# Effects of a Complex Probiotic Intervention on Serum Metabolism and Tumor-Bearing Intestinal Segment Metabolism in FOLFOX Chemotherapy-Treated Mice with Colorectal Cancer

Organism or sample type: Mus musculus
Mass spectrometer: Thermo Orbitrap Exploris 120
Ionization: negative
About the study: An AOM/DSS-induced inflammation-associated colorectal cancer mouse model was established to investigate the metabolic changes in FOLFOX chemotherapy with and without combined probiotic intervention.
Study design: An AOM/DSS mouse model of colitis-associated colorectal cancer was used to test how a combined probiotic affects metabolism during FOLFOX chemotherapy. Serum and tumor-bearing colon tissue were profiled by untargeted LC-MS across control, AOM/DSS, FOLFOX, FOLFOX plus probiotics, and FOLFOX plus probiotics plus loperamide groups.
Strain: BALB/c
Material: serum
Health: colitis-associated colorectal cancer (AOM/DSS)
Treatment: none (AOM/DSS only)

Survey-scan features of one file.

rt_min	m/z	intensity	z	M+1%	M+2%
1.36	730.499	2.8e5	-	-	-
1.36	931.258	2.8e5	-	-	-
1.36	1052.345	2.3e5	-	-	-
1.36	659.330	1.7e5	-	-	-
1.36	839.662	1.4e5	-	-	-
1.36	240.035	1.3e5	-	-	-
1.36	182.949	9.2e4	-	-	-
1.37	944.258	2.8e5	-	-	-
1.37	902.759	1.6e5	-	-	-
1.37	1056.006	1.6e5	-	-	-
1.37	1018.338	1.5e5	-	-	-
1.37	932.505	1.2e5	-	-	-
1.38	229.047	1.3e6	-	-	-
1.38	163.039	2.5e5	-	-	-
1.38	1119.264	1.1e5	-	-	-
1.38	1067.260	1.0e5	-	-	-
1.39	231.045	4.6e5	-	-	-
1.39	1185.518	1.5e5	-	-	-
1.39	1146.266	1.5e5	2	73	-
1.39	1019.006	1.1e5	-	-	-
1.39	889.006	1.0e5	-	-	-
1.40	551.326	1.5e5	-	-	-
1.40	1062.763	9.8e4	-	-	-
1.40	1172.020	9.5e4	-	-	-
1.41	839.001	4.8e5	-	-	-
1.41	1013.010	1.4e5	-	-	-
1.41	839.254	1.1e5	2	82	-
1.41	893.003	9.9e4	-	-	-
1.41	170.022	8.8e4	-	-	-
1.42	1172.268	2.2e5	-	-	-
1.42	1050.516	2.1e5	-	-	-
1.42	1075.518	1.2e5	-	-	-
1.42	1184.022	1.2e5	-	-	-
1.42	836.749	1.1e5	-	-	-
1.42	127.943	8.3e4	-	-	-
1.44	942.012	4.1e5	-	-	-
1.44	730.999	2.9e5	2	63	-
1.44	1051.679	2.0e5	-	-	-
1.44	1013.261	1.9e5	1	64	-
1.44	1103.517	1.6e5	-	-	-
1.44	1174.264	1.4e5	-	-	-
1.45	1016.011	6.0e5	-	-	-
1.45	943.759	2.5e5	-	-	-
1.45	891.505	1.9e5	-	-	-
1.45	785.500	1.5e5	-	-	-
1.45	1026.014	1.3e5	-	-	-
1.45	313.237	1.2e5	-	-	-
1.45	1024.512	1.0e5	-	-	-
1.45	764.669	9.7e4	-	-	-
1.45	1033.345	8.7e4	-	-	-
1.46	943.510	7.1e5	2	138	-
1.46	785.000	4.0e5	-	-	-
1.46	917.507	2.7e5	-	-	-
1.46	1035.676	2.6e5	-	-	-
1.46	1080.011	2.1e5	-	-	-
1.46	931.005	1.5e5	-	-	-
1.46	496.295	1.4e5	-	-	-
1.46	211.001	7.6e4	-	-	-
1.47	980.676	5.1e5	-	-	-
1.47	942.511	4.5e5	-	-	-
1.47	838.503	4.3e5	-	-	-
1.47	837.504	4.2e5	-	-	-
1.47	730.000	3.6e5	-	-	-
1.47	1048.684	2.8e5	-	-	-
1.47	1104.016	2.4e5	-	-	-
1.47	947.252	1.9e5	1	63	-
1.47	1065.263	1.9e5	-	-	-
1.47	1009.266	1.6e5	-	-	-
1.47	1078.763	1.6e5	1	68	-
1.47	675.666	1.4e5	-	-	-
1.47	1081.507	1.1e5	-	-	-
1.47	230.051	1.1e5	-	-	-
1.47	962.340	9.1e4	-	-	-
1.48	837.565	5.4e5	1	49	-
1.48	930.260	3.3e5	-	-	-
1.48	918.505	2.6e5	-	-	-
1.48	867.611	2.4e5	1	76	-
1.48	1172.766	2.4e5	2	72	-
1.48	942.760	2.0e5	-	-	-
1.48	941.512	2.0e5	-	-	-
1.48	1145.266	1.9e5	2	75	-
1.48	929.005	1.9e5	-	-	-
1.48	803.999	1.9e5	-	-	-
1.48	1103.018	1.8e5	-	-	-
1.48	1170.270	1.7e5	-	-	-
1.48	906.753	1.6e5	-	-	-
1.48	1159.517	1.5e5	1	65	-
1.48	1013.757	1.4e5	-	-	-
1.48	915.514	1.4e5	2	118	-
1.48	809.535	1.3e5	-	-	-
1.48	1118.764	1.3e5	-	-	-
1.48	1131.517	1.2e5	2	102	-
1.48	1130.520	9.5e4	-	-	-
1.49	1051.346	6.2e5	-	-	-
1.49	979.344	4.7e5	-	-	-
1.49	1017.342	3.9e5	-	-	-
1.49	1105.015	3.1e5	1	75	-
1.49	1078.514	3.1e5	1	76	-
1.49	1019.339	2.1e5	-	-	-
1.49	821.001	1.7e5	-	-	-
1.49	287.089	1.7e5	-	-	-
1.49	1184.020	1.4e5	1	102	101
1.49	838.253	1.4e5	-	-	-
1.49	1034.011	1.3e5	-	-	-
1.49	1161.013	1.3e5	-	-	-
1.49	899.554	1.1e5	-	-	-
1.49	961.677	1.1e5	-	-	-
1.50	981.341	5.3e5	1	22	-
1.50	1011.760	3.1e5	-	-	-
1.50	1013.348	2.7e5	-	-	-
1.50	1032.347	2.6e5	-	-	-
1.50	1171.269	2.3e5	2	104	-
1.50	917.009	2.3e5	-	-	-
1.50	904.257	2.2e5	-	-	-
1.50	944.675	2.2e5	-	-	-
1.50	1065.761	1.9e5	-	-	-
1.50	981.007	1.8e5	-	-	-
1.50	1063.763	1.8e5	2	107	-
1.50	837.258	1.5e5	2	90	-
1.50	678.994	1.3e5	-	-	-
1.50	1156.019	1.2e5	-	-	-
1.50	1025.510	1.1e5	-	-	-
1.50	1133.013	1.1e5	-	-	-
1.51	945.008	9.1e5	-	-	-
1.51	1016.677	4.7e5	-	-	-
1.51	947.004	4.7e5	-	-	-
1.51	1053.343	4.7e5	-	-	-
1.51	945.755	3.0e5	-	-	-
1.51	1018.674	2.7e5	-	-	-
1.51	840.664	2.4e5	-	-	-
1.51	1159.017	2.1e5	-	-	-
1.51	1037.009	2.0e5	-	-	-
1.51	1055.006	2.0e5	-	-	-
1.51	220.031	1.9e5	-	-	-
1.51	1015.010	1.9e5	3	277	-
1.51	981.673	1.8e5	-	-	-
1.51	730.665	1.7e5	-	-	-
1.51	1090.767	1.3e5	2	106	-
1.51	1186.517	1.3e5	-	-	-
1.51	865.595	1.2e5	-	-	-
1.51	786.499	9.7e4	-	-	-
1.52	158.033	1.2e6	-	-	-
1.52	140.010	8.7e5	-	-	-
1.52	943.011	7.0e5	-	-	-
1.52	844.604	6.3e5	-	-	-
1.52	1050.015	6.1e5	-	-	-
1.52	1077.515	2.4e5	2	106	-
1.52	871.341	2.2e5	-	-	-
1.52	919.505	2.1e5	-	-	-
1.52	697.993	1.8e5	-	-	-
1.52	946.673	1.6e5	-	-	-
1.52	729.001	1.5e5	2	117	-
1.52	1157.019	1.4e5	-	-	-
1.52	1019.007	1.4e5	-	-	-
1.52	1169.771	1.4e5	-	-	-
1.52	980.342	1.4e5	-	-	-
1.52	1080.260	1.3e5	-	-	-
1.52	767.998	1.3e5	-	-	-
1.52	283.067	1.2e5	-	-	-
1.52	1102.517	1.1e5	-	-	-
1.52	1023.514	1.0e5	-	-	-
1.52	214.996	9.6e4	-	-	-
1.54	837.005	6.0e5	-	-	-
1.54	1005.684	2.6e5	1	49	-
1.54	928.338	2.6e5	-	-	-
1.54	1106.513	2.2e5	-	-	-
1.54	1012.259	2.2e5	-	-	-
1.54	903.259	2.1e5	2	113	-
1.54	925.676	2.0e5	-	-	-
1.54	942.677	1.8e5	-	-	-
1.54	1076.017	1.6e5	-	-	-
1.54	1020.006	1.5e5	-	-	-
1.54	906.254	1.5e5	-	-	-
1.54	1066.761	1.5e5	-	-	-
1.54	328.483	1.4e5	-	-	-
1.54	200.032	1.3e5	-	-	-
1.54	781.006	1.3e5	-	-	-
1.54	1077.764	1.1e5	-	-	-
1.54	1049.684	1.0e5	-	-	-
1.55	1054.009	4.4e5	-	-	-
1.55	982.673	3.2e5	-	-	-
1.55	1054.675	3.0e5	-	-	-
1.55	1170.770	2.1e5	-	-	-
1.55	840.997	2.0e5	-	-	-
1.55	800.005	1.6e5	-	-	-
1.55	976.682	1.6e5	-	-	-
1.55	932.005	1.3e5	-	-	-
1.55	1147.263	1.2e5	-	-	-
1.55	623.994	1.2e5	-	-	-
1.55	551.326	1.2e5	-	-	-
1.55	873.662	1.1e5	-	-	-
1.55	1010.011	1.0e5	-	-	-
1.55	93.511	1.0e5	-	-	-
1.55	963.009	8.9e4	-	-	-
1.56	944.757	3.6e5	2	91	-
1.56	978.013	3.3e5	-	-	-
1.56	918.007	2.6e5	1	88	49
1.56	904.756	2.4e5	1	75	-
1.56	785.998	2.1e5	-	-	-
1.56	786.997	2.1e5	-	-	-
